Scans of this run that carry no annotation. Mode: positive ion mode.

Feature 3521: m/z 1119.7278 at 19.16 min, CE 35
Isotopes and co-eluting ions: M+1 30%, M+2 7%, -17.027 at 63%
536.3624, 118 | 610.5442, 175 | 669.3293, 102 | 708.7177, 181 | 817.9073, 84 |
934.1102, 498 | 988.2642, 175 | 1056.8904, 999 | 1101.8497, 447

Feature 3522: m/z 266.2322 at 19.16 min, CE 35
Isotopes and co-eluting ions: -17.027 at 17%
166.0502, 164 | 167.1694, 51 | 202.0862, 483 | 225.1078, 41 | 237.9383, 999 |
238.9949, 61 | 248.1553, 65 | 249.0869, 53 | 249.9255, 71 | 250.8845, 341

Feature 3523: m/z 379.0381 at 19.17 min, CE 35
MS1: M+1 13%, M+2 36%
309.9806, 299 | 310.9930, 999

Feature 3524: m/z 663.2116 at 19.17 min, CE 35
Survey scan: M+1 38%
321.0673, 273 | 339.1655, 950 | 500.9005, 999

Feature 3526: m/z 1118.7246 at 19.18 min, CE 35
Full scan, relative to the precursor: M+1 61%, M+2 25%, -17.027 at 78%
894.2070, 999 | 986.2852, 822

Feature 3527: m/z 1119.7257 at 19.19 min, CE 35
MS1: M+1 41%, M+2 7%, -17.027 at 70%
554.9037, 410 | 665.4341, 999 | 716.2266, 287 | 1024.3000, 359 | 1059.8799, 84

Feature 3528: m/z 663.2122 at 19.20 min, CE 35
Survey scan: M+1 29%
321.0629, 278 | 339.1937, 973 | 500.9274, 999

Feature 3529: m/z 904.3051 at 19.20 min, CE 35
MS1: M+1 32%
429.0508, 169 | 739.2191, 99 | 822.9316, 408 | 833.9200, 326 | 837.1297, 881 |
846.6714, 999 | 860.4288, 111 | 875.0184, 390 | 876.0768, 194

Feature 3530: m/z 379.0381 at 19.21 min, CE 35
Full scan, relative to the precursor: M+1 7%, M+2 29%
309.9919, 293 | 310.9809, 999

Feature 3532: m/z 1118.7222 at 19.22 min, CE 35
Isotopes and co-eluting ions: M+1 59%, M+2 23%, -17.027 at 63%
597.4895, 159 | 624.0487, 360 | 757.5082, 183 | 956.8821, 349 | 969.4441, 713 |
988.5348, 999 | 1007.3350, 91 | 1086.6283, 225

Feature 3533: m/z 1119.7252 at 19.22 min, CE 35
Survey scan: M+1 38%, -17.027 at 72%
400.1723, 94 | 514.8724, 121 | 569.0260, 80 | 722.1578, 94 | 957.3528, 67 |
1005.1779, 515 | 1038.0144, 399 | 1051.2504, 999

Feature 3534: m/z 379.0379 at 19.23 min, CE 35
309.9730, 330 | 310.9658, 999

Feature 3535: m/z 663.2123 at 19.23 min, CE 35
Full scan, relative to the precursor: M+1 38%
321.0714, 412 | 339.1521, 999 | 500.3325, 93 | 501.0463, 958

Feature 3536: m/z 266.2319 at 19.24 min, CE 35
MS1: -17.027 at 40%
166.1223, 112 | 167.1872, 49 | 174.0124, 45 | 202.0027, 442 | 203.1360, 55 |
224.8950, 51 | 238.0480, 999 | 248.2957, 93 | 249.2311, 135 | 250.0811, 88 |
250.9672, 211

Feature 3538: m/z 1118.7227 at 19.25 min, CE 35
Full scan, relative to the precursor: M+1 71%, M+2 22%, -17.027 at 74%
515.3519, 736 | 962.6976, 999

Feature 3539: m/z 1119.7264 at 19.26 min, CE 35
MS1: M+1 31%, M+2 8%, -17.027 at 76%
750.6160, 506 | 888.3138, 688 | 1105.0181, 999

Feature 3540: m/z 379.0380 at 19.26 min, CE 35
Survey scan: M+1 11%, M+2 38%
309.9906, 302 | 310.9921, 999

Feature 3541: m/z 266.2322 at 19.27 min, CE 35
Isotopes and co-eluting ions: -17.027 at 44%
166.1498, 128 | 174.0546, 104 | 202.0749, 572 | 225.1051, 52 | 238.0673, 999 |
239.0527, 45 | 248.0772, 110 | 249.0748, 53 | 250.3030, 99 | 251.1004, 232

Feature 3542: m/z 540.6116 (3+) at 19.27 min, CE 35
170.4283, 77 | 172.0417, 50 | 175.2732, 49 | 207.2202, 74 | 208.2197, 69 |
209.2565, 81 | 315.2833, 52 | 333.2400, 58 | 334.1929, 112 | 339.9696, 45 |
360.1960, 57 | 370.1603, 76 | 453.5811, 43 | 491.1609, 60 | 522.2165, 999 |
523.2046, 154 | 736.4355, 90

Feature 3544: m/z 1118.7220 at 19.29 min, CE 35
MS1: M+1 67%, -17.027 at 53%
851.9053, 904 | 906.7516, 913 | 957.1577, 999

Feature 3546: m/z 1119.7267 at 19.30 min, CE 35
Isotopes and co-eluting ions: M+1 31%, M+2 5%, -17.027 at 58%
654.5897, 830 | 768.4607, 76 | 907.5935, 999 | 946.3043, 122 | 957.4678, 157 |
1013.7081, 96 | 1075.9834, 518 | 1092.3176, 359 | 1097.9969, 738 | 1101.6555, 421

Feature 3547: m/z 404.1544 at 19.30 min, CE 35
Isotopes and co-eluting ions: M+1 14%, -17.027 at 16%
120.9620, 115 | 195.1365, 195 | 225.1178, 91 | 260.2684, 337 | 275.8527, 68 |
309.2087, 455 | 314.1695, 206 | 328.8092, 48 | 355.0447, 122 | 357.9780, 251 |
360.0797, 498 | 362.3815, 258 | 366.4411, 96 | 376.2896, 125 | 383.8600, 106 |
386.0712, 999 | 387.0009, 601

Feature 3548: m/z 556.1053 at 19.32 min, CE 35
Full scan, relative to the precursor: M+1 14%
409.9893, 999

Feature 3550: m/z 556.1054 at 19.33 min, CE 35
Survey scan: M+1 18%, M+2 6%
162.0339, 46 | 409.9839, 999

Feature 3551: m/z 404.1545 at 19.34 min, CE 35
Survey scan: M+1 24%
308.0374, 115 | 320.8656, 162 | 360.2678, 85 | 371.4562, 291 | 376.2506, 310 |
386.0494, 999 | 396.4589, 327

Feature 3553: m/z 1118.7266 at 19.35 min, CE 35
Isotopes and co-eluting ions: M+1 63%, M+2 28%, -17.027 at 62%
1056.9489, 999

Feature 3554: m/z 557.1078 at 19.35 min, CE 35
410.0299, 262 | 411.0612, 999

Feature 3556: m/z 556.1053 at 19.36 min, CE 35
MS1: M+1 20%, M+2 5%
409.9973, 999

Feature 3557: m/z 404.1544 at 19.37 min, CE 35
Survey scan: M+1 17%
195.0881, 566 | 275.2604, 95 | 288.2654, 296 | 317.1905, 206 | 329.3499, 398 |
334.3934, 516 | 344.3816, 230 | 360.3997, 956 | 369.1017, 264 | 373.0442, 706 |
388.9279, 734 | 390.3028, 999 | 396.4769, 748

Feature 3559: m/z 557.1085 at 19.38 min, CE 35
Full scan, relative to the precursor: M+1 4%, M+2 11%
410.1574, 424 | 411.0233, 999

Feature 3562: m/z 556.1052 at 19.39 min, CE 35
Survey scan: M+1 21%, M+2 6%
162.0652, 42 | 410.0907, 999

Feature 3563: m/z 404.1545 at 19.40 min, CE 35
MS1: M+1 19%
195.2086, 197 | 207.1288, 187 | 241.8246, 131 | 329.9602, 351 | 342.8913, 156 |
362.3886, 126 | 367.7213, 203 | 368.7115, 187 | 372.2799, 314 | 375.1183, 193 |
376.1410, 214 | 382.4154, 363 | 386.3147, 999 | 388.6652, 500 | 390.2309, 389 |
396.3436, 100

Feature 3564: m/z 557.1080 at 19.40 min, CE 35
410.0687, 346 | 411.0087, 999

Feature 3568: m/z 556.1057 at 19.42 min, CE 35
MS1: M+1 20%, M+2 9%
409.9901, 999

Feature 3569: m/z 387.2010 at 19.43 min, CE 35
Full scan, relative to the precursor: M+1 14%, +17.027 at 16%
189.2180, 138 | 207.1926, 999 | 225.2315, 196 | 350.7409, 41 | 368.4083, 280 |
369.1025, 260 | 371.1996, 40

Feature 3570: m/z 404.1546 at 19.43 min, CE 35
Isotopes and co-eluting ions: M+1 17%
220.2235, 958 | 225.0198, 867 | 241.8826, 479 | 320.8995, 330 | 333.8793, 574 |
344.1146, 224 | 358.0827, 283 | 368.3327, 119 | 369.2372, 610 | 369.8906, 153 |
372.2517, 604 | 381.2161, 290 | 386.2022, 105 | 394.8011, 999

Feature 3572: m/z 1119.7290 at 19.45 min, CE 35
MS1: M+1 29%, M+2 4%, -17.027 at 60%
767.6378, 999 | 1083.6271, 443

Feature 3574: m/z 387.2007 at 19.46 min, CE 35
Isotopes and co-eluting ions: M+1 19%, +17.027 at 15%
149.1694, 79 | 161.1391, 57 | 189.2371, 84 | 207.0529, 999 | 225.0696, 237 |
367.9790, 113 | 368.9883, 302

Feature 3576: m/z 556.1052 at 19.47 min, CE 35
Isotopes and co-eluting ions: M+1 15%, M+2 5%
410.1174, 999 | 523.1376, 41

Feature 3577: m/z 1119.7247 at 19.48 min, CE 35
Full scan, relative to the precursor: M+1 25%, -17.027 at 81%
596.3335, 503 | 811.5909, 766 | 841.6063, 999 | 909.5494, 572 | 994.3125, 712 |
1056.8923, 397 | 1087.5688, 738

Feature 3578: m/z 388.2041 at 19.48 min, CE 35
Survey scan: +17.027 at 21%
163.1101, 112 | 190.1589, 87 | 207.1438, 335 | 208.1830, 785 | 225.2342, 172 |
225.9761, 100 | 258.9420, 88 | 341.9923, 137 | 344.1832, 46 | 352.2555, 77 |
360.1946, 60 | 368.8189, 159 | 370.0168, 436 | 371.2801, 999 | 373.1560, 42 |
379.2984, 42

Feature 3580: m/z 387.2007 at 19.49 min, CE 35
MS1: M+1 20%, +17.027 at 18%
149.1679, 86 | 207.0661, 999 | 225.0487, 274 | 368.7765, 467

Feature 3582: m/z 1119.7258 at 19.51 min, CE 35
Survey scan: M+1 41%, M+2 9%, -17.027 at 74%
719.8246, 494 | 762.1913, 396 | 780.9562, 510 | 794.8796, 406 | 911.3735, 999 |
920.8119, 348

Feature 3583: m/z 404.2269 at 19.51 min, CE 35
207.1075, 186 | 225.0928, 999 | 265.0797, 83 | 319.7743, 114 | 329.9851, 265 |
332.7132, 295 | 356.2219, 47 | 358.9853, 54 | 360.3073, 43 | 363.3460, 143 |
369.3576, 228 | 371.7990, 75 | 386.3611, 151 | 387.9275, 42

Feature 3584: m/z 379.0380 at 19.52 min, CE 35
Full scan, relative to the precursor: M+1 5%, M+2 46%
309.9860, 309 | 310.9915, 999

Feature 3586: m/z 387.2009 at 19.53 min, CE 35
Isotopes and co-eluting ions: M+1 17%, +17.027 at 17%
149.1662, 90 | 189.1100, 139 | 207.1936, 999 | 224.8992, 336 | 351.0765, 45 |
367.9911, 117 | 368.9280, 410

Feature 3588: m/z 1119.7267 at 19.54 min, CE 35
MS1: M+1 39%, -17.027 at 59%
804.1292, 280 | 909.3289, 939 | 987.8223, 999 | 1021.8806, 658 | 1077.5801, 421 |
1101.6145, 839

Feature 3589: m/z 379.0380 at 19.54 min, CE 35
310.0111, 316 | 310.9940, 999

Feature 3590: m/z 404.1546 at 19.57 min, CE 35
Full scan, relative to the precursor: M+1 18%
166.0785, 92 | 200.0986, 272 | 206.9832, 777 | 219.9452, 131 | 224.1371, 173 |
225.1668, 999 | 241.9361, 223 | 248.2699, 104 | 277.3240, 515 | 343.1543, 104 |
343.8036, 207 | 372.0126, 267 | 376.2596, 895 | 385.4185, 92 | 386.0804, 319 |
388.0566, 195 | 390.1486, 350

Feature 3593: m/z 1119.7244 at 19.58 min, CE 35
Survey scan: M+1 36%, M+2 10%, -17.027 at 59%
692.4785, 710 | 898.2867, 999 | 1005.9131, 694 | 1076.1310, 614 | 1101.0474, 191

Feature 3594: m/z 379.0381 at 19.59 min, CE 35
309.9938, 342 | 310.9300, 999

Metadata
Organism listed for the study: Brassica oleracea var. capitata
MS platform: LTQ-FT (Thermo Fisher Scientific)
This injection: cultivar: Teruyoshi; organism: Brassica oleracea var. capitata; tissue: leaf
Study: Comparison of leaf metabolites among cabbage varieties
